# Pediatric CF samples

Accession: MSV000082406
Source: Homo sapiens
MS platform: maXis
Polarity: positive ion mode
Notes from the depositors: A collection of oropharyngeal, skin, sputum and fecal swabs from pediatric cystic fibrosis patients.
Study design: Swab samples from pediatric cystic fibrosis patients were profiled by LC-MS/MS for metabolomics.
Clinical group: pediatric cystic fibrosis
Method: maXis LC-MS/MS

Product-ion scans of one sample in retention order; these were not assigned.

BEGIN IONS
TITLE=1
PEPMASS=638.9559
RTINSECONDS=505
99.0771 7
115.0727 9
133.0831 9
175.1291 17
186.1182 8
233.1751 10
325.1924 35
326.1994 13
337.1030 100
338.1074 9
407.3011 7
630.9474 7
636.4333 9
637.3171 9
END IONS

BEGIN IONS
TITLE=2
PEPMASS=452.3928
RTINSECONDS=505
107.0638 34
121.0974 59
133.0821 37
134.0860 29
163.1456 66
177.1089 32
187.1440 49
197.2286 31
205.1967 32
233.0684 31
239.1459 40
435.3644 32
437.3376 100
450.3043 29
END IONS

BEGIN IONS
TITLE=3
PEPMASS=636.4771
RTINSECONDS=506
157.1201 14
175.1307 53
241.2083 13
291.2130 18
293.2130 19
325.1993 39
337.1036 100
338.1025 19
365.1384 16
411.3640 15
425.3101 12
429.2770 15
633.3290 13
633.4277 22
END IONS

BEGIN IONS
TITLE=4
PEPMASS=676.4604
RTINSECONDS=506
138.0881 2
149.0549 3
156.0992 2
163.0732 7
337.1013 41
338.1064 6
365.1330 100
366.1377 11
494.4238 3
496.3969 3
512.4301 10
513.4329 2
514.4073 9
515.4113 4
END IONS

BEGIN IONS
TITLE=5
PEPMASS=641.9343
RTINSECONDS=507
117.0851 23
175.1263 21
215.1390 28
233.0235 19
233.1787 23
325.1939 100
326.1974 28
337.1021 76
338.1065 21
365.1296 31
447.2919 41
495.1909 23
640.4172 21
641.9274 56
END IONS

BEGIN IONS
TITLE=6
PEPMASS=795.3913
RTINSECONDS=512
125.0985 2
139.0672 2
147.0761 2
262.2525 3
337.1033 22
338.1114 8
365.1260 4
369.2939 3
481.1850 3
481.2747 100
482.2811 28
482.3357 2
601.3073 9
625.2650 2
END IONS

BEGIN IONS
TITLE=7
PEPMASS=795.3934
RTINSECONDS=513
215.0883 3
262.2484 4
337.1017 38
337.1500 2
338.1047 6
339.1084 2
481.2740 100
482.2788 25
483.2792 3
601.3098 3
END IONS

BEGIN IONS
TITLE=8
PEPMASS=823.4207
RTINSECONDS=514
337.0928 13
365.0681 8
365.1319 70
366.1369 26
477.3895 10
479.2526 13
481.2068 9
481.2759 100
482.2739 22
505.3333 9
601.3102 8
820.5659 8
820.6262 9
821.6241 8
END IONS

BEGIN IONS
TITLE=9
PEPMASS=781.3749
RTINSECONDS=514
95.0785 7
137.0532 8
149.0603 14
161.0614 7
325.2005 12
325.2647 8
337.0990 51
338.1049 8
467.2605 100
468.2549 22
470.2738 8
481.2697 14
496.2519 8
599.7099 8
END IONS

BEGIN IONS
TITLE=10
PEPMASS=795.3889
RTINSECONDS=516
133.0937 8
143.1035 5
164.9160 5
337.1015 100
338.1071 37
365.1426 5
366.1318 6
423.2015 6
478.2185 7
479.2004 5
479.2583 53
480.2650 19
481.2754 81
482.2823 17
END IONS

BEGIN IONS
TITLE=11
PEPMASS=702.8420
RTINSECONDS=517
113.0571 16
124.0841 15
137.0999 14
157.1216 13
163.0739 39
175.1332 16
176.1363 15
233.1762 20
337.1091 33
365.1334 100
392.2357 11
437.2984 11
503.2101 11
679.4549 12
END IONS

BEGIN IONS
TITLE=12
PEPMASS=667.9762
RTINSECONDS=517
117.0872 18
157.1196 19
233.1758 23
283.2601 100
291.2135 21
325.1969 31
337.1011 36
338.1014 20
353.0784 32
365.1316 50
366.1299 24
485.4393 16
503.4490 16
665.4262 23
END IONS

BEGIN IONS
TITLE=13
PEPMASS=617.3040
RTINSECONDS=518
195.0602 8
259.0303 14
269.1326 27
270.1386 5
315.0929 35
317.1760 9
331.0844 11
333.1005 6
337.0988 11
389.1653 8
487.1646 9
561.2408 8
615.4188 8
617.3055 100
END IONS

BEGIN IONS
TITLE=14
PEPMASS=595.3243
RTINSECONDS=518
99.0033 15
133.0946 18
153.0860 13
155.0695 13
155.1003 13
180.9873 100
199.0008 37
234.9940 22
262.9916 73
263.9979 12
325.1884 13
337.0988 18
365.1375 22
413.3700 13
END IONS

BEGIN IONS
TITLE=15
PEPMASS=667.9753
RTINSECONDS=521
117.0858 100
157.1174 37
175.1292 97
186.1239 49
233.1722 89
283.2561 31
291.2118 51
325.2007 37
337.1005 47
349.2569 29
365.1356 42
389.2505 79
447.2918 64
563.3777 36
END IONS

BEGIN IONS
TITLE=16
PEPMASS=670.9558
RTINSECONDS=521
117.0868 75
163.0709 35
175.1302 65
177.1093 21
291.2137 46
325.1979 33
326.2025 21
331.1988 27
389.2510 27
447.2961 54
505.3318 28
563.3760 27
621.4095 37
670.9523 100
END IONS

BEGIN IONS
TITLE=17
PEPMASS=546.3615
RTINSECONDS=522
177.0521 23
179.0675 19
195.0621 7
205.0473 7
207.0617 30
223.0559 48
225.0684 7
251.0527 100
252.0576 12
269.0657 12
279.1186 16
307.1165 8
325.1257 17
337.1035 24
END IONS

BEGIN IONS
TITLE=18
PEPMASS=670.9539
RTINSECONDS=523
163.0681 15
175.1288 49
186.1228 25
233.1718 19
261.1055 13
291.2176 19
325.1954 22
337.1010 23
365.1372 17
447.2849 22
505.3090 13
505.3339 15
506.3325 15
670.9480 100
END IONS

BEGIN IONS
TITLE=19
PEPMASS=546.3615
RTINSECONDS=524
177.0511 17
179.0659 29
195.0616 13
205.0462 14
207.0610 14
223.0580 69
233.0415 8
241.0683 10
251.0523 100
252.0562 14
269.0634 26
279.1230 15
325.1264 11
337.1005 27
END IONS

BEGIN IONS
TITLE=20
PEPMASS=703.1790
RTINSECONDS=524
115.0690 4
160.1148 4
163.0741 6
175.1314 8
233.1754 7
261.1068 6
337.0967 10
365.1340 58
366.1398 5
391.2462 5
447.2970 8
563.3973 4
670.9667 4
701.4764 100
END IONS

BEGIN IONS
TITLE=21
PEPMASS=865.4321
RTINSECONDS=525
153.0901 2
198.8587 2
219.1215 2
227.1245 5
337.1031 3
507.3011 2
549.3073 2
551.3189 100
552.3229 35
553.3251 10
861.7884 2
863.4903 2
863.5485 2
END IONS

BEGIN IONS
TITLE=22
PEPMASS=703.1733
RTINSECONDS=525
163.0724 19
175.1282 7
176.1327 5
216.1464 4
233.1735 6
291.2093 6
337.0981 5
365.1333 56
366.1372 4
371.2513 4
524.4339 5
679.4637 4
701.3860 5
701.4785 100
END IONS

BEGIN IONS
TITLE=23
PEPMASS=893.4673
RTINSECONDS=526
207.1221 9
277.2184 10
326.8483 10
337.0966 21
354.7399 9
437.3391 9
489.8983 10
549.3054 9
551.3178 100
552.3283 28
646.2904 9
691.6345 13
891.4736 10
891.5915 14
END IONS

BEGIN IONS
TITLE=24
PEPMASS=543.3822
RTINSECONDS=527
123.1086 9
149.0542 9
161.0565 10
195.1990 9
205.0413 9
211.0556 9
223.0589 13
251.0476 36
252.0590 10
269.0635 13
307.1178 15
325.1259 11
337.1079 58
543.3795 100
END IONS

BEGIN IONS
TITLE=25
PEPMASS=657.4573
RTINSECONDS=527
119.0793 3
177.1303 3
188.0782 3
282.2723 4
309.2705 7
310.2826 10
311.2801 4
337.1063 6
338.0992 3
340.1118 5
399.3161 3
601.2697 3
655.4586 5
657.4550 100
END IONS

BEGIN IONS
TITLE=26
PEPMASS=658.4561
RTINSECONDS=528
98.9851 6
133.1008 8
135.0994 5
164.9139 6
289.1995 5
312.2812 7
321.1995 9
326.2268 8
337.0964 12
371.1094 6
457.3370 5
461.2418 6
487.3510 6
658.4572 100
END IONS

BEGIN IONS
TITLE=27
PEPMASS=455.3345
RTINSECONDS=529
105.0692 8
120.0817 6
135.0757 5
140.0797 5
157.0968 9
191.1738 12
195.0611 5
200.1584 6
261.2138 5
407.3219 6
409.3618 7
435.3250 6
453.3351 8
455.3306 100
END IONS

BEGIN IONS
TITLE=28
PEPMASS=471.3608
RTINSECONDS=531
97.0925 7
109.0591 6
111.0739 6
145.1017 7
152.1023 6
184.1360 6
189.1646 17
199.1438 9
231.1314 6
271.2009 7
282.1934 8
341.2808 8
355.2638 7
471.3621 100
END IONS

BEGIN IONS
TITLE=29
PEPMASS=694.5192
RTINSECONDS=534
99.0761 13
117.0864 30
175.1314 20
233.1740 55
291.2156 25
321.2360 14
337.1036 100
338.1043 12
349.2607 14
407.2908 14
484.3535 12
505.3253 12
691.4641 12
691.5223 14
END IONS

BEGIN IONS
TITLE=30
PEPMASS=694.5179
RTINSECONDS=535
115.0669 13
117.0872 50
157.1163 22
175.1295 89
233.1723 36
337.1049 100
338.1016 23
349.2573 23
383.3062 16
389.2455 16
407.2973 18
447.2935 26
505.3411 16
563.3685 18
END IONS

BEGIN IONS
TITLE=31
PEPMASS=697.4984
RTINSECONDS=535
115.0733 23
117.0871 28
157.1189 34
175.1278 100
215.1372 18
233.1696 87
291.2153 27
337.1014 25
349.0535 42
367.0654 30
389.2464 31
423.1211 34
479.1918 31
695.4620 20
END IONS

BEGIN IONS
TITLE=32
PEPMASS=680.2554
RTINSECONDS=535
199.1337 2
337.1024 50
338.1047 10
365.1343 100
366.1380 18
677.4167 3
END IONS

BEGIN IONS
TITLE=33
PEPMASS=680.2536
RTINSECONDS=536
243.0965 3
337.1022 43
338.1029 10
365.1332 100
366.1379 22
367.1488 2
677.4228 3
END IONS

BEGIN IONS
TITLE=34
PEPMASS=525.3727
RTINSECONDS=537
109.0796 7
126.0869 6
135.0742 6
157.1029 8
164.9234 6
171.1313 6
173.1331 6
209.1102 7
211.1325 8
213.0609 6
283.1740 6
390.3311 6
523.3343 20
525.3743 100
END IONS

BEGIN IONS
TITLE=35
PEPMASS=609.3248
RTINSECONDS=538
147.1111 12
267.1153 13
293.1731 9
309.2722 28
327.2219 29
328.2284 18
337.1047 12
395.3653 23
413.3772 26
479.2624 9
553.2617 49
554.2709 21
607.4069 20
609.3235 100
END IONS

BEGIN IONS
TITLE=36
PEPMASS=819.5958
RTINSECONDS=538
145.0591 7
149.0556 11
366.1372 8
421.2898 100
422.2964 33
423.3022 44
423.4074 7
424.3135 14
477.3363 9
505.3501 10
507.3490 9
508.2989 8
551.3455 7
604.5341 8
END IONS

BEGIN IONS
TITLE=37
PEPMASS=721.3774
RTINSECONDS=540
89.0197 5
233.0423 8
319.2190 7
337.0986 14
338.1093 10
365.1329 20
366.1400 10
377.3215 5
439.5327 6
474.1856 5
621.3273 8
665.3052 6
719.4827 8
721.3761 100
END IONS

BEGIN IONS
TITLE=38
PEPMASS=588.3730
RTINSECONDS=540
101.0576 2
165.0131 9
190.9939 17
209.0050 61
237.0008 100
238.0042 11
239.0024 3
254.9651 3
255.0112 56
256.0152 8
311.0726 12
337.1074 3
341.2435 2
367.1417 3
END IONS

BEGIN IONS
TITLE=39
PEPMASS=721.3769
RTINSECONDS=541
99.0380 6
211.0270 7
239.1188 7
280.0990 5
337.1041 46
356.3387 6
365.1371 13
418.2283 6
651.3369 5
717.4540 6
718.4678 9
719.3983 7
719.4478 10
721.3795 100
END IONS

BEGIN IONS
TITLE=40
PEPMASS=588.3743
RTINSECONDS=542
99.0396 6
163.0038 7
165.0123 9
190.9956 17
197.0047 6
209.0039 55
236.9992 100
238.0072 22
255.0094 79
305.2448 33
306.2408 8
311.0709 8
391.2602 6
441.2106 6
END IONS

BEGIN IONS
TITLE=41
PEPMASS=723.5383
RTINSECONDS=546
117.0885 28
175.1308 100
215.1405 23
233.1718 51
273.1842 27
291.2177 24
337.1059 36
349.2590 22
365.1374 41
407.2909 23
465.3398 33
505.3262 20
721.3694 95
721.4724 26
END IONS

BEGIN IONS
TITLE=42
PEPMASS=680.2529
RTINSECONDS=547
337.1027 50
338.1100 12
365.1340 100
366.1396 21
367.1403 5
END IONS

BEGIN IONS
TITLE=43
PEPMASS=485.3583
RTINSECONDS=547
90.9707 8
91.0492 7
97.0952 8
124.0834 9
125.0235 10
128.0575 8
145.0936 8
145.1072 10
161.1286 8
164.1118 9
165.0531 7
279.2436 7
324.2928 7
485.3560 100
END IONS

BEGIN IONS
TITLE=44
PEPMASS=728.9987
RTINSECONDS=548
117.0882 42
175.1289 38
176.1306 21
186.1181 32
233.1734 41
291.2142 21
365.1331 20
447.2906 36
563.3818 26
726.0137 21
726.4710 43
726.5344 20
727.4937 25
728.9976 100
END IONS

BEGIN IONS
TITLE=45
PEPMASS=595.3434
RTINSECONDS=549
199.1296 3
240.0131 2
257.0271 2
258.0320 4
365.1325 2
465.2153 6
483.2146 3
493.2764 2
537.2645 2
539.2853 14
540.2927 4
591.4504 2
593.3201 10
595.3445 100
END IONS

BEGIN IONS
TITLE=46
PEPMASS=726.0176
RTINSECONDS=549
115.0713 35
117.0864 37
157.1182 18
175.1302 63
204.1487 22
233.1727 100
291.2130 35
349.2534 25
365.1350 18
389.2513 25
447.2911 32
543.4465 18
563.3746 26
621.4103 26
END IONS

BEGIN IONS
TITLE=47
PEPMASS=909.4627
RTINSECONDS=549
191.1842 3
284.1427 3
337.1043 10
460.3374 3
540.2830 4
593.3340 13
595.3451 100
596.3458 22
597.3567 5
650.4722 3
724.4886 3
838.4578 3
905.7371 3
907.6378 5
END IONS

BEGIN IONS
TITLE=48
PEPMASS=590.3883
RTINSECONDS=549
149.0220 4
165.0105 6
199.1284 6
209.0048 31
211.0208 10
227.0159 5
236.9994 19
239.0176 10
255.0074 19
257.0264 100
258.0301 13
267.0713 4
313.0894 7
537.2615 11
END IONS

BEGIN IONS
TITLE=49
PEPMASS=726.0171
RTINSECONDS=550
115.0686 24
117.0872 84
157.1174 39
175.1297 100
215.1422 21
215.1604 32
233.1723 96
291.2144 41
365.1331 29
367.2680 22
389.2517 27
447.2916 47
505.3315 45
563.3781 25
END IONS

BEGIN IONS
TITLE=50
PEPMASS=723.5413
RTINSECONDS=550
115.0704 37
117.0867 80
157.1137 30
175.1283 100
186.1186 36
215.1354 31
233.1710 77
291.2151 41
337.1052 24
389.2438 31
447.2875 37
542.4377 80
543.4435 23
721.3761 50
END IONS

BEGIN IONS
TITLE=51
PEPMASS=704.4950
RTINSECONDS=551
115.0734 7
158.0788 7
163.0711 8
175.1283 11
338.1033 7
365.1330 100
425.1439 8
522.4507 13
540.4593 83
541.4598 21
542.4373 57
543.4377 20
701.4896 6
702.5161 17
END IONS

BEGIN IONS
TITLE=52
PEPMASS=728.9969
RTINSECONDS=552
157.1002 21
175.1308 37
186.1223 32
337.1022 34
365.1378 52
371.2340 25
389.2470 43
447.2903 39
505.3315 31
563.3808 28
621.4173 22
726.5045 41
727.4808 26
728.9918 100
END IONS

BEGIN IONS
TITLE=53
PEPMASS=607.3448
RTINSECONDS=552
111.1138 9
166.0875 9
197.1452 10
271.0221 10
278.1331 9
319.2299 8
337.0961 12
367.1531 11
437.1317 9
551.2840 13
553.2681 11
605.3274 35
605.4235 12
607.3410 100
END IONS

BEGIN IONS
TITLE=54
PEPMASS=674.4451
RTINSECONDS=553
149.0544 22
277.0671 41
279.1201 18
295.0815 24
305.0620 55
306.0659 23
323.0741 100
337.0995 35
363.2082 15
365.1385 48
379.1360 79
407.2039 28
435.1974 25
671.4482 15
END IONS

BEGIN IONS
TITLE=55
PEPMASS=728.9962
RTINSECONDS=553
175.1299 31
233.1697 37
244.1581 22
273.1864 31
337.0999 33
365.1350 28
389.2430 38
447.2857 33
505.3383 23
725.4901 24
726.4704 33
726.5182 23
727.4921 22
728.9919 100
END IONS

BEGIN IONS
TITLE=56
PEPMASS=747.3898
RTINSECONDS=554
251.1233 6
337.1046 13
343.1037 6
365.1336 18
381.0797 8
417.1901 15
445.1786 100
445.2419 6
446.1816 28
447.1916 6
679.3972 13
679.4553 7
745.5461 10
747.3945 31
END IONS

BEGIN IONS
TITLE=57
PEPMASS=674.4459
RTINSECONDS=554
224.0627 13
277.0666 74
305.0665 100
323.0752 98
325.0805 16
333.1309 28
337.1039 34
351.1391 17
365.1326 44
379.1345 83
380.1386 14
435.1952 15
436.2091 13
509.2686 15
END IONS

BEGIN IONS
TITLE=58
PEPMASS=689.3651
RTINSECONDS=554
150.9961 9
183.0918 9
197.0037 13
213.1158 11
233.0903 10
271.0766 10
337.1025 33
395.2010 11
479.2600 45
497.2724 28
552.4105 9
633.3000 14
687.5024 17
689.3615 100
END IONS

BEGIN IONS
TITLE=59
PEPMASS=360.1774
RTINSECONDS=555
77.0307 4
95.0442 4
105.0289 100
106.0327 18
131.0978 5
141.0768 3
160.1160 5
163.0712 43
163.0991 3
164.0740 12
180.9079 4
264.1977 2
302.1940 3
END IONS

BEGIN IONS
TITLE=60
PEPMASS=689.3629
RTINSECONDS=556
184.8912 7
197.0059 31
198.0080 8
300.1638 8
309.2838 8
337.1016 17
423.1957 13
479.2620 65
480.2733 13
497.2686 40
498.2716 11
633.3041 15
687.5001 26
689.3652 100
END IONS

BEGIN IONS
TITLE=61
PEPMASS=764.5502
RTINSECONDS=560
154.0822 12
170.0760 12
172.0894 19
283.2592 18
337.1015 26
338.1049 14
365.1318 33
437.3521 11
566.4731 15
584.4893 100
585.4905 32
586.4978 12
602.5076 24
762.4969 11
END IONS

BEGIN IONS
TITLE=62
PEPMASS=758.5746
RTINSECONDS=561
117.0873 44
233.1746 38
243.2056 47
260.2346 100
261.2359 41
300.2865 37
337.1040 39
389.2502 66
445.2359 28
447.2964 49
459.3220 43
505.3360 38
542.4823 28
621.4218 36
END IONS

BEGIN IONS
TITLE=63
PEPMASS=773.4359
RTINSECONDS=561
337.1026 24
338.1064 4
383.0200 2
459.3217 100
460.3244 29
461.3315 6
462.3300 3
END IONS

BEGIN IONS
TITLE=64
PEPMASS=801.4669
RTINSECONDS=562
177.1113 4
337.1064 9
338.1003 5
365.1323 86
365.1897 4
366.1337 8
367.1378 6
437.3441 6
459.3227 100
460.3251 38
461.3294 12
463.3348 4
477.3354 7
799.5658 11
END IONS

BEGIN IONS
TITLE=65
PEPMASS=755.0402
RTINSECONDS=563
117.0864 72
157.1213 53
175.1295 100
186.1216 49
215.1449 26
233.1735 96
244.1581 27
291.2155 80
389.2472 36
447.2908 29
505.3313 44
563.3759 29
621.4165 33
755.0364 34
END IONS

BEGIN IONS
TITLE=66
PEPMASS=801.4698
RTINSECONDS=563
121.0977 9
141.1590 5
195.1181 5
233.2230 7
337.1017 6
365.1359 57
366.1349 10
459.2701 11
459.3256 100
460.3260 30
461.3277 7
477.3408 7
552.8589 6
799.5924 13
END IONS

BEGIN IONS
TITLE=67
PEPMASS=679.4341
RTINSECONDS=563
105.0679 5
149.0417 3
243.0959 5
337.1020 60
338.1033 8
339.1110 4
365.1339 100
366.1335 13
367.1381 5
375.2605 3
483.3755 4
491.3287 6
621.3189 3
677.4011 7
END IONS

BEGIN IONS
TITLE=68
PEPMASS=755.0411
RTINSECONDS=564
117.0881 45
157.1217 40
175.1305 95
186.1187 29
233.1726 100
262.1935 24
273.1838 50
291.2165 54
389.2504 49
447.2916 66
505.3406 23
560.4991 21
563.3698 30
755.0336 22
END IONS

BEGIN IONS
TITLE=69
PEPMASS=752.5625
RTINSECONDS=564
115.0717 35
117.0867 87
157.1198 51
175.1283 100
186.1225 26
233.1730 96
244.1643 30
291.2162 39
407.2951 33
447.2895 29
505.3398 27
563.3705 28
621.4196 35
679.4640 25
END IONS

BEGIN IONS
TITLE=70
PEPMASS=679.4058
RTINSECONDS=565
90.0626 3
225.1451 3
227.1293 3
321.0612 4
335.1824 3
337.1032 52
338.1060 7
351.1306 3
365.1346 100
366.1355 22
367.1427 5
623.3413 3
677.3863 15
679.4017 29
END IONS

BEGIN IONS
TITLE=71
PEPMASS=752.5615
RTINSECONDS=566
117.0878 64
175.1304 100
186.1205 40
206.1332 30
215.1416 29
233.1724 87
291.2130 32
302.2017 27
389.2497 28
407.3011 32
447.2896 38
505.3295 52
621.4083 28
752.5528 42
END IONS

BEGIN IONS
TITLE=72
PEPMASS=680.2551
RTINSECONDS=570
153.1221 2
241.2197 2
251.1347 3
267.1150 3
279.2708 3
337.1060 40
338.1093 12
365.1342 100
366.1390 22
367.1436 4
381.2841 3
677.3745 3
677.4330 2
677.4977 4
END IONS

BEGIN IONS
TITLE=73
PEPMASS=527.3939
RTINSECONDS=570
105.0692 12
152.1089 10
160.1107 10
163.1090 17
169.0446 9
188.0905 8
190.1255 7
194.0878 9
319.1796 8
339.2593 9
387.2428 19
525.3936 11
525.4228 10
527.3890 100
END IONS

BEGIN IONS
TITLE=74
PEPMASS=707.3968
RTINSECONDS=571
249.0018 2
295.0077 6
296.0090 2
313.0154 2
337.1070 3
365.1357 24
366.1363 4
577.2537 6
633.3348 2
651.3397 16
652.3400 5
653.3345 3
705.4831 3
707.3987 100
END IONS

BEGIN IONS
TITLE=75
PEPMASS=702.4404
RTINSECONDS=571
223.0217 21
249.0019 21
250.0033 5
267.0095 15
276.9974 7
295.0061 100
296.0092 18
313.0177 64
314.0190 10
351.0663 6
369.0831 19
371.0815 5
425.1382 10
426.1452 4
END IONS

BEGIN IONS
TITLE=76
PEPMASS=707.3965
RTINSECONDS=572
295.0087 3
325.1993 3
337.0981 4
365.1331 39
366.1350 4
505.2772 5
539.2824 3
577.2626 6
595.2581 3
651.3323 13
652.3431 4
705.4643 4
705.5119 3
707.3979 100
END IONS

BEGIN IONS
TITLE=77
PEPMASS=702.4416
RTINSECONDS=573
223.0209 21
249.0029 9
251.0124 7
267.0097 11
276.9980 5
295.0064 100
296.0130 12
313.0158 65
314.0205 10
369.0786 22
370.0838 6
425.1392 8
481.2082 5
533.3877 6
END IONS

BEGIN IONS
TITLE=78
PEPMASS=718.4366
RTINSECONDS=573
239.0158 13
310.9997 23
311.0723 16
321.0613 20
337.1031 100
338.1085 39
339.0734 12
349.1248 14
367.0603 12
367.1396 16
423.2025 36
525.2807 14
531.3596 15
715.4449 14
END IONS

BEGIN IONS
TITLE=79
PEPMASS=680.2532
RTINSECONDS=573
131.0894 3
149.0938 4
171.0580 2
185.1232 3
337.1023 50
338.1069 13
365.1344 100
366.1352 31
367.1402 4
405.2759 3
677.3845 6
677.4452 10
678.3874 5
678.4694 5
END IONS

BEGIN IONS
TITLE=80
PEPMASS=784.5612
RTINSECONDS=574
117.0868 56
175.1313 76
204.1492 31
233.1718 100
271.7043 22
291.2157 37
292.2154 33
302.2021 24
365.1322 31
505.3340 40
679.4582 23
737.5002 23
781.5557 24
784.5605 51
END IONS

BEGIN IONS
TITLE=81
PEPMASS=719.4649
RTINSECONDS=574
126.9981 14
237.0004 20
255.0125 13
264.9955 29
311.0731 20
337.1009 34
367.0676 14
367.1388 28
395.1375 19
423.1977 24
525.2685 18
667.3273 18
717.4717 13
719.4714 100
END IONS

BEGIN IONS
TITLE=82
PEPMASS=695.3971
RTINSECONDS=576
175.1338 4
207.1334 5
211.0210 6
345.1412 5
418.2548 4
521.2675 4
593.3273 12
594.3256 5
595.3470 6
621.3268 8
639.3383 10
693.3856 5
693.4529 20
695.3985 100
END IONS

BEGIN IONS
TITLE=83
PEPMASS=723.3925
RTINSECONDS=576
117.0873 17
175.1275 8
225.0739 7
283.2583 12
337.1000 29
338.1079 11
447.2955 7
563.3862 7
611.2613 10
667.3250 10
720.4744 12
721.4075 14
721.4762 13
723.3894 100
END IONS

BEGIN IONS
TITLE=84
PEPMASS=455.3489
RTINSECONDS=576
133.1030 6
137.1296 6
149.1122 7
151.0596 6
213.1254 7
217.1583 8
217.1796 6
261.2473 6
273.2439 6
331.2192 6
439.3579 7
453.3420 11
453.3815 7
455.3470 100
END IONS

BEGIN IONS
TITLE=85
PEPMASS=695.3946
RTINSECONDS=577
149.0510 3
211.1312 4
309.2759 8
312.3060 3
419.2033 4
465.2103 5
521.2652 6
593.3284 10
595.3265 6
622.3297 3
639.3224 5
693.3788 10
693.4473 8
695.3978 100
END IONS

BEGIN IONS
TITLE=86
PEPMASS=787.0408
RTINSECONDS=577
117.0868 33
175.1281 30
186.1212 34
215.1407 38
233.1732 25
389.2531 27
447.2920 45
505.3298 32
563.3752 41
679.4634 25
784.0563 25
784.5536 38
785.0686 23
787.0422 100
END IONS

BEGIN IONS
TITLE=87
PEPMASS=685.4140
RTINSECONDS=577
207.0234 11
221.0072 17
225.0372 34
227.1305 14
248.9988 14
295.0036 37
297.0217 100
313.0179 23
315.0312 95
316.0369 13
423.2757 12
427.1538 12
682.5262 13
683.5026 13
END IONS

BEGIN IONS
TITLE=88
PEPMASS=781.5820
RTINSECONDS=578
117.0865 80
157.1192 44
175.1301 100
204.1494 31
233.1715 86
244.1611 38
291.2126 47
349.2616 31
389.2496 43
425.3107 25
447.2889 36
505.3330 35
779.4595 29
781.5870 40
END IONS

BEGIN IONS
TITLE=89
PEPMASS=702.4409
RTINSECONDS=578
223.0179 11
225.0386 15
249.0001 19
251.0116 8
267.0109 24
295.0072 38
297.0221 100
298.0255 12
313.0155 41
315.0322 95
323.0731 8
369.0812 8
371.0968 18
425.1377 8
END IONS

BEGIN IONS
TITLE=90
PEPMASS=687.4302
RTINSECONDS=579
211.0191 12
223.0188 18
225.0341 13
227.0099 11
229.0308 15
249.0031 16
251.0126 19
255.0123 30
295.0075 24
297.0230 100
298.0236 15
301.0145 32
315.0307 64
685.5079 16
END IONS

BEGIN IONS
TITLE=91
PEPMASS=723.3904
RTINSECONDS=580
175.1302 2
186.1249 1
233.1730 2
283.2606 3
337.1007 8
423.2021 2
563.3721 1
611.2626 6
612.2791 2
667.3312 16
668.3339 5
669.3352 2
721.4105 7
723.3897 100
END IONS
